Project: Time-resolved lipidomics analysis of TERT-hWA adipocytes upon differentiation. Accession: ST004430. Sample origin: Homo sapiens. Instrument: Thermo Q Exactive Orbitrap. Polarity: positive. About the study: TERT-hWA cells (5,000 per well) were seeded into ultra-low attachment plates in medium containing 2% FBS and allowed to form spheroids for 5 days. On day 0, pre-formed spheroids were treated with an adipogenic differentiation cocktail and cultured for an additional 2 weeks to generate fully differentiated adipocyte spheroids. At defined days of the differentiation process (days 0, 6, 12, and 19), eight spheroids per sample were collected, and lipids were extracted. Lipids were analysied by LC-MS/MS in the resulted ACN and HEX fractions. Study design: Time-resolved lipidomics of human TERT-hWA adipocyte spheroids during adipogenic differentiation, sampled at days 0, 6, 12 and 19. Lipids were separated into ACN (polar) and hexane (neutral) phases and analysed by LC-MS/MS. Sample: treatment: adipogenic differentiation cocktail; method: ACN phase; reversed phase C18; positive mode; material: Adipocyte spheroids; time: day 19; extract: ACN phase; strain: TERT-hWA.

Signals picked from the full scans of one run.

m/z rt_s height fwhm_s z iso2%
328.2332 52 2.9e5 8 - -
317.1742 52 2.8e5 8 - -
298.2227 52 2.7e5 8 - -
548.3647 52 2.7e5 8 - -
351.0996 52 2.7e5 24 - -
460.3122 52 2.6e5 8 - -
271.1518 52 2.6e5 16 - -
265.1413 52 2.6e5 16 - -
430.3016 52 2.6e5 8 - -
309.1674 52 2.5e5 19 - -
251.1257 52 2.4e5 16 - -
383.2045 52 2.1e5 24 - -
255.1206 52 2.0e5 8 - -
295.1520 52 2.0e5 14 - -
301.1623 52 1.9e5 14 - -
386.2389 52 1.9e5 14 - -
268.1770 54 1.4e6 11 - -
299.1104 54 1.2e6 11 - -
269.1362 54 8.2e5 11 - -
384.2960 54 7.3e5 8 - -
315.1781 54 4.6e5 11 - -
255.1570 54 4.6e5 11 - -
268.2121 54 4.0e5 16 - -
373.2199 54 3.9e5 8 - -
252.2173 54 3.6e5 8 - -
282.2044 54 2.2e5 8 - -
277.1285 54 2.2e5 16 - -
261.1103 57 2.2e6 11 1 -
451.1651 57 1.6e6 11 - -
468.1919 57 1.4e6 11 1 -
473.1472 57 6.4e5 11 - -
330.1526 57 3.3e5 8 - -
368.2644 57 2.5e5 11 - -
299.2697 60 1.5e6 8 - -
279.0937 60 6.2e5 11 - -
379.2459 60 4.6e5 11 - -
251.1621 60 2.1e5 13 - -
277.1778 62 7.3e5 11 - -
300.2537 62 3.3e5 11 - -
272.1859 62 3.0e5 11 - -
300.2171 62 2.3e5 13 - -
437.1939 65 1.6e6 14 1 -
327.0083 65 1.6e6 11 - -
453.1681 65 1.6e6 14 1 -
329.0054 65 1.6e6 11 - -
374.0633 65 1.1e6 8 - -
372.0664 65 1.1e6 11 - -
318.1914 65 7.5e5 11 - -
331.0024 65 4.8e5 11 - -
375.3373 65 4.5e5 8 - -
361.2352 65 3.4e5 22 1 -
323.1469 65 2.9e5 11 - -
360.0878 65 2.8e5 16 - -
257.1287 65 2.0e5 11 - -
346.2228 65 2.0e5 13 - -
315.2281 65 2.0e5 8 - -
460.2699 68 2.1e7 11 1 5
432.2386 68 1.4e7 11 1 -
415.2119 68 6.8e6 11 1 4
446.2542 68 6.4e5 11 1 -
337.1048 68 3.3e5 8 - -
271.1883 68 3.1e5 11 - -
474.2851 68 2.6e5 8 - -
281.1385 68 2.3e5 11 - -
321.2427 73 4.0e5 16 1 -
384.3112 73 3.1e5 16 1 -
432.2515 76 9.6e6 11 1 3
387.1935 76 3.9e6 11 1 -
409.1755 76 2.5e6 11 1 -
404.2201 76 2.4e6 11 1 -
425.1496 76 9.4e5 8 1 -
375.1992 76 6.1e5 11 1 -
290.2693 76 4.9e5 14 1 -
458.2478 76 4.0e5 8 - -
343.2958 76 3.4e5 14 1 -
307.2481 76 3.1e5 8 - -
324.2747 76 2.6e5 8 - -
272.2587 79 5.4e5 14 1 -
354.2854 81 6.9e6 11 1 -
382.3168 81 7.1e5 8 - -
372.1365 81 3.6e5 19 1 -
384.2960 81 2.0e5 16 - -
332.2799 84 1.9e5 13 1 -
320.2072 87 1.1e6 16 - -
348.2385 87 1.1e6 11 - -
325.1627 87 4.0e5 8 - -
304.3004 87 3.9e5 13 1 -
360.3113 87 2.6e5 13 1 -
322.2380 92 1.9e6 11 - -
294.2068 92 1.8e6 11 - -
388.2123 92 6.1e5 11 - -
343.1545 92 2.4e5 11 - -
360.1809 92 2.0e5 11 - -
311.1833 95 3.4e5 11 - -
267.1958 97 9.5e5 11 1 -
313.2852 97 7.8e5 8 1 -
312.2537 97 4.8e5 11 - -
358.2017 100 1.5e7 8 1 3
313.1437 100 8.0e6 8 1 2
335.1257 100 3.1e6 8 1 -
351.0998 100 1.5e6 8 1 -
330.1703 100 2.3e5 8 - -
357.1476 103 1.9e5 13 1 -
533.3849 111 2.6e5 11 - -
576.4115 111 2.3e5 11 1 -
463.3435 111 2.2e5 11 2 -
504.3208 111 2.1e5 8 - -
279.1594 113 1.3e7 11 1 2
324.2173 113 1.1e7 11 1 2
301.1414 113 4.4e6 11 1 -
267.1723 113 3.4e6 11 1 -
312.2301 113 1.4e6 11 1 -
317.1154 113 5.5e5 11 - -
532.3853 113 2.9e5 11 - -
406.2806 116 1.1e6 11 1 -
383.2045 116 4.9e5 11 - -
259.1909 116 3.9e5 11 - -
378.2492 116 3.3e5 11 - -
304.2486 116 3.2e5 11 - -
361.2226 116 3.0e5 11 - -
371.3272 116 2.7e5 8 - -
488.3591 116 2.6e5 8 - -
419.3172 116 2.6e5 11 - -
441.3305 116 2.3e5 13 2 -
399.2513 118 9.0e5 11 1 -
300.2901 118 3.5e5 13 1 -
444.3095 118 3.1e5 11 - -
776.5742 118 2.9e5 13 1 -
273.1852 118 2.8e5 11 - -
444.3328 118 2.2e5 8 - -
732.5479 121 4.8e5 13 1 -
275.2374 124 2.2e5 8 - -
338.3057 124 1.9e5 8 - -
688.5216 126 6.4e5 13 1 -
526.3961 126 2.0e5 11 - -
644.4954 129 9.7e5 11 1 8
332.3315 129 3.0e5 13 1 -
468.3093 129 2.8e5 16 1 -
482.3698 129 2.4e5 11 - -
322.2955 129 2.2e5 16 1 -
600.4690 132 1.3e6 11 1 8
308.2799 132 4.0e5 19 1 -
678.4796 132 3.2e5 14 1 -
291.2533 132 2.3e5 13 1 -
556.4428 135 1.6e6 13 1 -
438.3433 135 2.8e5 11 - -
434.1703 135 2.3e5 8 - -
374.2694 135 2.0e5 8 - -
494.3249 137 4.9e6 16 1 5
634.4533 137 5.5e5 11 1 -
292.2849 137 3.7e5 19 - -
264.2537 137 2.3e5 13 - -
516.3069 137 2.3e5 16 1 -
394.3169 137 2.2e5 13 - -
512.4165 140 2.0e6 11 1 5
452.2780 140 9.4e5 11 1 -
590.4271 140 8.5e5 11 1 -
468.3903 143 2.0e6 13 1 5
546.4009 143 1.0e6 13 1 6
448.2913 143 7.2e5 11 1 -
403.2333 143 4.1e5 11 - -
425.2153 143 3.2e5 11 - -
424.3638 148 2.2e6 10 1 4
502.3745 148 1.4e6 10 1 5
373.2377 151 4.2e5 10 - -
380.3374 153 1.7e6 11 1 -
458.3482 153 1.4e6 13 1 -
486.3796 153 2.3e5 13 1 -
363.3107 153 2.0e5 13 - -
414.3220 156 1.3e6 11 1 -
326.3784 156 1.2e6 16 1 -
442.3534 156 3.7e5 11 1 -
336.3111 158 1.1e6 13 1 -
314.3420 158 9.3e5 11 1 -
364.3425 158 5.3e5 13 1 -
319.2846 158 2.1e5 13 1 -
482.3250 161 1.8e6 16 1 4
370.2956 161 7.6e5 11 1 -
398.3271 161 4.7e5 11 1 -
732.5478 161 2.2e5 11 1 -
343.2036 164 5.3e5 11 1 -
388.2617 164 4.4e5 11 - -
284.3315 164 4.2e5 19 1 -
320.3163 164 4.0e5 16 - -
688.5216 164 3.2e5 11 1 -
354.3007 164 2.1e5 13 - -
644.4954 166 4.1e5 13 1 -
600.4691 172 5.1e5 11 1 -
414.1835 174 2.3e5 521 - -
556.4428 177 6.9e5 13 1 -
408.2303 177 4.4e5 88 - -
512.4166 180 9.1e5 11 1 -
468.3903 185 9.5e5 11 1 -
424.3638 190 1.1e6 11 1 -
530.3487 190 5.0e5 8 1 -
502.3171 190 2.5e5 8 - -
376.1909 193 2.2e5 13 - -
380.3373 196 1.1e6 11 1 -
508.1892 196 3.7e5 11 1 26
399.3950 196 2.8e5 16 1 -
480.1579 196 2.8e5 11 1 -
376.3188 196 2.8e5 16 - -
336.3261 196 2.3e5 13 1 -
496.3403 199 1.2e7 16 1 5
518.3226 199 6.6e5 16 1 -
334.3317 199 3.4e5 75 - -
306.3005 199 3.4e5 70 1 -
364.3422 201 5.2e5 13 1 -
319.2844 201 3.4e5 13 - -
289.2739 201 2.9e5 62 - -
529.3999 204 3.7e7 16 1 5
522.3563 204 3.1e6 16 1 6
528.3938 204 2.5e6 16 - -
551.3817 204 2.5e6 16 1 5
454.2932 204 1.1e6 11 1 -
352.3212 204 1.0e6 16 1 -
336.3109 204 9.7e5 13 1 -
397.3792 204 7.2e5 16 1 -
374.3032 204 6.7e5 16 1 -
350.3268 204 4.0e5 188 - -
619.3691 204 3.1e5 16 1 -
378.3581 204 2.2e5 110 1 -
487.3530 209 2.2e6 11 1 5
320.3161 209 6.5e5 14 1 -
275.2583 209 6.4e5 11 1 -
292.2848 209 5.5e5 14 1 -
480.3091 209 4.8e5 14 1 -
297.2408 209 2.7e5 14 - -
359.2218 212 3.4e6 11 1 -
404.2799 212 1.3e6 11 1 -
315.2321 215 8.8e5 11 1 -
351.2509 215 6.4e5 11 - -
394.3532 217 5.4e5 107 1 -
682.3640 217 5.2e5 14 1 -
654.3327 217 4.5e5 14 1 -
535.3061 217 2.8e5 11 - -
517.2956 217 1.9e5 8 - -
360.3111 220 6.2e5 11 - -
315.2532 220 4.1e5 11 - -
332.2798 220 2.4e5 13 - -
337.2352 220 2.0e5 11 - -
342.3734 231 2.9e5 13 1 -
438.2984 236 2.8e5 11 - -
404.3012 239 3.3e7 8 1 3
432.3324 239 2.9e7 11 1 4
409.2564 239 1.4e7 11 1 3
425.2305 239 4.2e6 11 1 6
271.1905 239 2.6e6 11 1 -
481.3318 239 6.0e5 11 1 -
418.3168 239 4.9e5 8 1 -
510.3558 239 2.1e5 19 1 -
499.3424 242 3.1e6 11 1 7
544.4004 242 2.9e6 11 1 7
521.3246 242 5.9e5 11 1 -
628.5001 242 2.4e5 13 1 -
470.3251 244 2.7e5 11 - -
367.2271 247 6.8e5 19 1 -
374.2693 247 4.6e5 8 - -
402.3009 247 3.3e5 8 - -
584.4739 247 3.1e5 13 1 -
689.4931 250 2.2e5 11 2 -
540.4477 252 3.8e5 32 1 -
667.4797 252 2.3e5 11 2 -
412.2850 255 3.9e5 16 1 -
645.4667 255 3.1e5 11 2 -
623.4535 258 4.1e5 11 2 -
601.4405 260 5.1e5 19 2 -
496.4214 260 4.6e5 40 1 -
554.1768 263 5.4e5 11 1 31
582.2080 263 2.6e5 11 1 32
452.3951 266 5.8e5 37 1 -
579.4272 266 5.5e5 11 2 -
557.4142 268 5.9e5 11 2 -
650.4416 268 3.1e5 11 1 -
587.3738 268 3.0e5 11 - -
622.4111 268 2.7e5 11 - -
256.2637 268 2.3e5 19 - -
605.3845 268 2.1e5 11 - -
535.4011 271 6.1e5 13 2 -
408.3689 271 5.6e5 45 1 -
513.3881 276 5.5e5 11 2 -
524.3719 279 3.4e6 19 1 5
491.3747 279 4.9e5 11 2 -
469.3616 284 3.9e5 11 2 -
482.3252 284 2.0e5 13 - -
431.3850 287 7.0e5 11 1 -
408.3100 287 4.8e5 13 - -
447.3483 287 2.7e5 13 2 -
393.2900 287 2.5e5 43 1 -
379.2824 290 2.6e5 11 - -
374.2221 292 2.5e5 11 - -
472.3792 295 2.1e5 83 1 -
421.2931 298 5.0e5 13 1 -
788.6104 298 2.1e5 11 - -
747.5347 303 2.5e5 8 2 -
744.5841 303 2.4e5 13 1 -
725.5215 305 2.9e5 13 2 -
406.3296 305 1.9e5 88 1 -
431.3850 308 1.0e6 11 1 -
408.3095 308 6.3e5 11 1 -
703.5086 308 3.6e5 16 2 -
700.5575 308 2.0e5 13 - -
656.5316 311 1.9e5 11 - -
681.4954 314 4.3e5 14 2 -
659.4825 316 4.7e5 11 2 -
637.4691 319 4.0e5 11 2 -
448.3214 319 2.9e5 11 - -
628.1955 322 8.7e5 11 1 35
615.4561 322 5.3e5 11 2 -
593.4428 324 4.9e5 13 2 -
568.4788 324 2.0e5 11 - -
284.2950 327 7.2e5 16 1 -
634.4472 327 4.8e5 8 - -
571.3791 327 2.6e5 11 - -
571.4296 330 4.5e5 11 2 -
549.4167 332 4.3e5 14 2 -
803.5439 335 6.8e5 35 1 16
527.4034 335 3.3e5 14 2 -
413.2667 338 1.0e7 76 1 3
429.2408 338 2.6e6 76 1 -
454.2934 338 4.8e5 78 1 -
436.3427 341 2.4e7 57 1 5
391.2847 341 2.4e7 49 1 -
505.3897 341 2.6e5 16 2 -
492.4053 343 7.1e5 22 1 -
422.3269 343 4.5e5 70 1 -
478.3897 343 4.4e5 27 1 -
545.3399 343 3.5e5 51 1 -
560.4235 343 3.1e5 49 1 -
300.8957 343 2.8e5 463 - -
450.3582 343 2.5e5 54 1 -
368.8830 343 2.3e5 444 - -
562.3664 346 2.9e5 51 1 14
416.3738 349 1.0e7 14 1 4
371.3159 349 8.0e6 14 1 3
393.2982 349 5.2e6 14 1 3
388.3427 349 3.9e6 14 1 3
504.3608 349 3.5e6 54 - -
409.2721 349 7.0e5 14 1 -
590.3977 349 5.5e5 51 1 10
783.5752 349 3.1e5 14 1 -
402.3580 349 2.6e5 30 1 -
449.3241 352 2.4e5 22 - -
358.2508 352 2.1e5 980 1 -
476.3295 360 2.2e6 54 - -
478.1786 365 2.7e5 46 1 20
505.3641 368 1.2e6 54 1 -
477.3329 368 7.1e5 54 - -
481.2848 370 7.1e5 43 1 6
459.3028 373 7.7e5 54 1 5
702.2144 376 7.9e5 13 1 46
497.2589 376 2.3e5 43 - -
983.5660 378 2.4e5 19 1 26
368.4255 381 4.5e5 38 1 -
441.2981 384 1.3e6 56 1 5
419.3161 387 1.6e6 59 1 4
464.3742 387 1.5e6 75 1 6
457.2721 387 3.1e5 54 1 -
255.0590 392 2.1e5 243 - -
548.3873 397 1.3e6 11 1 -
503.3293 397 1.0e6 11 1 -
520.3558 397 5.6e5 8 1 -
525.3114 397 2.0e5 8 - -
312.3264 408 2.6e5 48 1 -
338.3421 416 2.1e6 11 1 -
455.3139 416 5.8e5 37 1 -
433.3321 416 5.6e5 43 1 -
360.3242 416 2.4e5 11 - -
478.3900 419 6.4e5 48 1 5
575.3742 424 2.2e5 11 - -
612.1643 429 2.3e5 21 1 35
552.1977 432 1.0e6 27 1 30
776.2333 432 5.8e5 11 1 55
624.8482 440 2.1e5 313 - -
702.5080 445 3.9e5 24 1 -
556.8607 445 2.9e5 321 - -
447.3474 448 5.2e6 37 1 5
469.3296 448 4.8e6 37 1 5
492.4055 448 4.4e6 40 1 6
485.3036 448 1.2e6 37 1 6
420.8855 448 5.0e5 356 1 34
488.8731 448 3.9e5 345 - -
470.4212 466 3.3e5 48 - -
576.4057 466 3.2e5 11 1 -
425.3633 469 3.9e5 50 1 -
461.3633 477 6.3e5 35 - -
483.3454 477 5.9e5 35 1 7
506.4214 477 5.4e5 35 1 -
852.5610 477 3.8e5 13 1 15
826.5452 480 1.0e6 11 1 13
549.4889 480 3.2e5 11 1 -
831.5006 480 2.4e5 11 1 -
809.5186 480 2.1e5 11 1 -
876.5611 482 2.9e5 13 1 -
734.4979 493 9.8e5 16 1 11
516.4270 493 3.4e5 21 1 -
850.2524 493 3.0e5 11 1 65
521.3823 493 2.7e5 21 1 -
626.2164 501 1.3e6 16 1 37
462.3625 501 2.7e5 24 1 -
